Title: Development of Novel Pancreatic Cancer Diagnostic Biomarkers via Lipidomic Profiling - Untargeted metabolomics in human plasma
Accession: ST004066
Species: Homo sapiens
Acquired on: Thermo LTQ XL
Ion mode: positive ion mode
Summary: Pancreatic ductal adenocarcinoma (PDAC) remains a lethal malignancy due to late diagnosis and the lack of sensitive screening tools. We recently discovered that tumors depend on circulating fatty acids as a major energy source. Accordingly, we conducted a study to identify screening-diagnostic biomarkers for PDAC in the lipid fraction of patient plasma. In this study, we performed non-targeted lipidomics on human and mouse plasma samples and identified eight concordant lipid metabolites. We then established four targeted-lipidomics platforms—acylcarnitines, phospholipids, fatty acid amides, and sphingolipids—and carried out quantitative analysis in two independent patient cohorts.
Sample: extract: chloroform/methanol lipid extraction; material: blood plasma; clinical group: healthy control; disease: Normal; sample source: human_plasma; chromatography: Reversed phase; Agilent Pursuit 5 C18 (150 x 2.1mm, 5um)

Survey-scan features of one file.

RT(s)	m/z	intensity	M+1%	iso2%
418	149.023	4.8e5	-	-
418	794.602	4.4e5	-	-
418	279.158	3.1e6	16	-
418	104.114	2.3e5	-	-
419	731.604	3.2e5	-	-
421	734.567	1.4e5	-	-
421	834.598	2.4e5	44	-
426	760.583	1.0e6	46	12
430	260.193	8.8e4	-	-
432	83.046	1.5e5	-	-
433	810.598	4.6e5	51	-
435	301.140	3.8e5	-	-
435	281.171	1.1e5	-	-
440	788.604	1.0e5	-	-
441	786.598	9.0e5	46	-
451	301.140	1.8e6	15	-
451	281.171	3.7e5	-	-
455	104.114	1.8e5	-	-
457	812.614	4.1e5	-	-
463	480.512	1.7e6	31	-
465	260.193	3.5e5	-	-
465	279.158	7.9e6	17	-
465	205.085	1.6e6	-	-
465	391.283	6.1e5	-	-
465	199.168	4.3e5	-	-
466	149.023	1.2e6	-	-
466	135.101	3.2e5	-	-
468	270.315	4.0e6	19	-
474	759.635	4.1e5	-	-
482	788.615	4.7e5	54	-
486	785.651	1.9e5	-	-
488	811.666	3.8e5	-	-
494	286.309	9.8e6	20	-
500	149.023	1.5e6	-	-
501	279.158	9.4e6	17	-
501	259.189	2.5e6	-	-
501	391.283	6.8e5	-	-
501	564.461	4.6e5	-	-
515	647.457	4.9e5	-	-
521	508.543	2.1e6	38	-
528	205.085	1.7e6	-	-
530	301.140	6.1e6	16	-
530	258.278	2.1e6	-	-
530	157.083	4.6e5	-	-
531	309.203	4.8e5	-	-
533	281.171	1.1e6	-	-
535	463.447	6.7e6	28	-
535	83.046	5.2e5	-	-
543	788.669	2.1e5	-	-
545	813.683	5.9e5	50	-
545	787.666	4.1e5	-	-
561	199.168	3.6e5	-	-
572	199.168	3.5e5	-	-
576	286.309	5.0e6	20	-
577	185.092	3.8e5	-	-
590	83.046	5.5e5	-	-
590	185.092	3.3e5	-	-
602	536.575	9.0e5	-	-
608	83.046	5.5e5	-	-
611	413.265	3.8e5	-	-
616	258.278	2.5e6	-	-
624	185.092	3.9e5	-	-
638	287.313	6.1e5	-	-
649	83.046	5.2e5	-	-
651	279.158	9.7e6	-	-
654	205.085	1.8e6	-	-
654	280.161	1.6e6	-	-
654	122.125	4.6e5	-	-
658	287.294	5.9e5	-	-
659	413.265	4.5e5	-	-
662	304.248	3.8e5	-	-
668	304.248	3.4e5	-	-
671	287.264	3.5e5	-	-
673	287.312	6.5e5	-	-
681	83.046	4.1e5	-	-
684	287.312	6.7e5	-	-
689	83.046	4.2e5	-	-
690	413.265	3.5e5	-	-
693	122.125	4.3e5	-	-
693	304.248	3.6e5	-	-
697	413.265	3.5e5	-	-
698	83.046	3.7e5	-	-
702	287.295	5.6e5	-	-
717	304.248	3.5e5	-	-
723	122.125	4.2e5	-	-
727	391.283	8.0e5	-	-
727	199.169	4.1e5	-	-
727	304.247	3.6e5	-	-
730	413.265	4.2e5	-	-
731	185.092	3.7e5	-	-
737	287.221	4.4e5	-	-
737	260.193	3.3e5	-	-
752	260.193	3.5e5	-	-
757	135.101	3.0e5	-	-
766	260.193	3.1e5	-	-
782	260.192	3.0e5	-	-
792	533.524	1.4e6	36	-
800	209.051	7.6e5	-	-
800	122.125	3.9e5	-	-
818	122.125	3.5e5	-	-
